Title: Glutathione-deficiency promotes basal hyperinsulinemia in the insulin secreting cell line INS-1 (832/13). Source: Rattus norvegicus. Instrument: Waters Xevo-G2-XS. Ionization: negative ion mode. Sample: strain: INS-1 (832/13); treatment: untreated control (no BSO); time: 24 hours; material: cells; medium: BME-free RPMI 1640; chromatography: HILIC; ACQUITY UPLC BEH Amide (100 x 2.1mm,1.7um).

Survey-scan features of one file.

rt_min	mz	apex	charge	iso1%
2.26	752.533	1.9e4	-	-
2.26	754.540	1.7e4	-	-
2.26	782.567	1.4e4	1	39
2.26	847.598	1.3e4	-	-
2.26	798.531	1.1e4	-	-
2.26	529.275	7.2e3	-	-
2.26	693.449	6.5e3	1	67
2.27	726.516	2.9e4	-	-
2.27	313.238	8.5e3	1	19
2.27	799.552	7.9e3	-	-
2.27	814.560	3.8e4	1	40
2.27	800.549	2.5e4	1	52
2.28	756.556	3.8e4	1	42
2.28	697.483	3.5e4	1	68
2.28	753.471	8.5e3	-	-
2.28	822.571	8.4e3	1	54
2.28	898.586	6.4e3	1	50
2.28	900.598	6.0e3	1	58
2.28	834.523	5.9e3	-	-
2.29	699.497	5.4e4	-	-
2.29	760.495	4.0e4	1	43
2.29	714.507	6.9e4	1	40
2.29	728.527	3.2e4	1	37
2.29	758.570	3.0e4	-	-
2.29	673.478	3.0e4	1	31
2.29	755.486	1.0e4	-	-
2.29	480.308	7.2e3	-	-
2.29	744.831	6.8e3	-	-
2.29	478.292	5.1e3	-	-
2.30	736.494	4.8e4	1	42
2.30	700.499	4.7e4	1	29
2.30	669.451	1.0e4	1	62
2.30	419.255	6.7e3	1	24
2.30	685.482	6.1e3	-	-
2.30	231.979	5.3e3	-	-
2.30	773.543	1.1e4	-	-
2.30	732.493	7.3e3	1	40
2.31	730.541	6.8e4	1	34
2.31	790.844	1.6e4	-	-
2.31	872.566	8.6e3	1	55
2.31	704.465	8.4e3	1	42
2.31	858.542	5.3e3	1	52
2.31	659.466	5.1e3	-	-
2.31	671.466	6.2e4	1	51
2.31	645.450	2.8e4	1	35
2.31	727.456	1.3e4	-	-
2.31	716.795	1.2e4	-	-
2.31	713.443	8.3e3	-	-
2.31	687.481	5.1e3	-	-
2.32	702.509	2.4e4	1	28
2.32	667.433	8.5e3	-	-
2.32	262.084	1.5e4	1	17
2.32	643.433	9.8e3	1	51
2.32	345.087	6.2e3	1	24
2.32	710.477	5.2e3	1	68
2.33	688.493	5.8e4	1	34
2.33	617.419	5.5e3	1	37
2.33	235.074	1.5e4	-	-
2.33	341.269	1.5e4	1	23
2.34	690.505	3.4e4	1	36
2.34	712.493	9.9e3	-	-
2.34	704.523	6.8e3	-	-
2.34	176.979	6.0e3	-	-
2.35	236.989	1.5e4	-	-
2.35	552.272	9.7e3	1	33
2.35	203.024	6.2e3	-	-
2.36	187.009	8.3e3	1	22
2.36	221.031	5.2e3	-	-
2.36	528.273	2.3e4	-	-
2.36	736.510	1.5e4	1	44
2.36	686.479	8.8e3	-	-
2.37	662.476	1.1e4	1	36
2.37	154.946	6.5e4	-	-
2.37	217.001	9.2e3	-	-
2.37	178.983	9.1e3	-	-
2.38	196.993	3.2e4	-	-
2.38	173.957	6.0e3	-	-
2.39	231.976	5.6e3	-	-
2.40	126.001	3.7e4	-	-
2.40	788.535	9.6e3	-	-
2.40	191.973	7.4e3	-	-
2.40	251.994	7.3e3	-	-
2.40	172.958	6.7e4	-	-
2.40	169.990	1.2e4	-	-
2.40	314.926	6.4e3	1	23
2.40	233.923	5.3e3	-	-
2.41	232.925	4.0e4	-	-
2.41	254.905	9.6e3	-	-
2.41	255.235	4.9e4	-	-
2.41	76.969	2.7e4	-	-
2.41	119.015	1.8e4	-	-
2.41	155.946	5.8e3	-	-
2.41	234.923	5.4e3	-	-
2.42	94.980	7.6e4	-	-
2.42	236.993	1.6e4	-	-
2.42	141.016	1.3e4	-	-
2.42	256.958	1.8e4	-	-
2.43	202.026	7.0e3	-	-
2.45	217.004	9.7e3	-	-
2.46	201.025	3.6e4	-	-
2.47	176.979	6.8e3	-	-
2.49	791.550	6.6e3	-	-
2.49	281.250	5.2e3	-	-
2.50	156.028	8.7e3	-	-
2.51	760.569	8.4e3	-	-
2.51	834.599	6.1e3	1	54
2.51	134.314	3.4e4	-	-
2.51	209.046	1.5e4	-	-
2.51	260.069	5.6e3	-	-
2.52	107.036	3.1e4	-	-
2.52	176.974	6.6e3	-	-
2.52	92.024	5.5e3	-	-
2.52	235.074	5.2e3	-	-
2.52	713.561	9.5e3	1	44
2.52	642.486	7.5e3	-	-
2.52	787.595	5.4e3	-	-
2.52	276.062	5.4e3	1	22
2.53	252.091	2.7e4	-	-
2.53	251.088	1.2e4	-	-
2.53	243.061	1.3e4	-	-
2.53	256.962	1.3e4	-	-
2.54	217.001	9.6e3	-	-
2.54	934.584	9.5e3	1	55
2.54	267.067	6.4e3	-	-
2.54	640.471	5.6e3	1	49
2.56	614.457	1.5e4	1	34
2.56	747.564	9.3e3	-	-
2.56	616.470	9.1e3	1	34
2.56	746.548	6.4e3	-	-
2.56	176.979	6.2e3	-	-
2.56	492.346	3.4e4	1	24
2.56	910.581	2.4e4	-	-
2.56	759.567	1.9e4	-	-
2.56	908.567	1.6e4	1	53
2.56	761.579	1.2e4	-	-
2.56	912.591	8.2e3	1	44
2.56	936.594	7.4e3	-	-
2.56	566.380	5.7e3	-	-
2.57	288.070	1.7e4	-	-
2.57	139.063	9.2e3	-	-
2.57	279.036	8.4e3	-	-
2.57	290.064	5.5e3	-	-
2.58	287.066	7.7e3	-	-
2.58	248.079	6.5e3	2	26
2.59	687.544	5.0e4	1	34
2.60	509.286	1.2e4	1	29
2.60	268.799	1.1e4	-	-
2.60	792.539	9.9e3	-	-
2.60	542.333	8.7e3	1	30
2.60	266.802	6.6e3	-	-
2.60	270.797	6.3e3	-	-
2.60	735.522	4.8e4	1	37
2.60	737.531	3.9e4	1	38
2.60	490.329	1.0e4	1	27
2.60	92.926	1.0e4	-	-
2.60	763.550	6.3e3	-	-
2.60	540.321	5.7e3	1	35
2.61	766.527	1.7e4	1	46
2.61	794.548	1.7e4	1	46
2.61	816.534	6.3e3	-	-
2.61	673.527	6.1e3	1	39
2.61	844.560	5.7e3	-	-
2.61	659.513	1.6e4	1	36
2.61	248.973	1.6e4	-	-
2.61	709.501	1.1e4	1	40
2.61	820.563	8.4e3	1	45
2.61	478.330	6.7e3	1	28
2.61	790.537	5.9e3	1	51
2.61	134.893	5.4e3	-	-
2.61	723.516	5.3e3	1	48
2.62	950.578	2.0e4	1	54
2.62	952.592	2.0e4	1	47
2.62	818.543	5.6e3	-	-
2.62	709.507	1.1e4	1	39
2.62	385.048	9.3e3	1	20
2.62	119.042	7.6e3	-	-
2.62	249.125	5.9e3	-	-
2.62	842.543	5.2e3	-	-
2.63	137.986	3.0e4	-	-
2.63	140.047	1.5e4	-	-
2.63	94.924	8.5e3	-	-
2.63	139.044	5.4e3	-	-
2.63	926.577	3.5e4	1	46
2.63	928.592	3.0e4	1	42
2.63	924.563	2.7e4	1	52
2.64	514.306	1.9e4	1	27
2.64	497.165	1.7e4	1	27
2.64	166.017	2.2e4	-	-
2.64	159.844	7.8e3	-	-
2.64	178.841	6.6e3	-	-
2.65	954.609	7.7e3	1	43
2.65	309.090	8.4e3	-	-
2.66	310.093	3.8e4	-	-
2.66	313.095	5.2e4	-	-
2.66	302.065	4.1e4	1	13
2.66	409.306	8.4e3	1	32
2.67	555.272	4.8e4	-	-
2.67	227.090	1.2e4	1	17
2.67	416.071	1.1e4	1	34
2.67	415.071	8.5e3	-	-
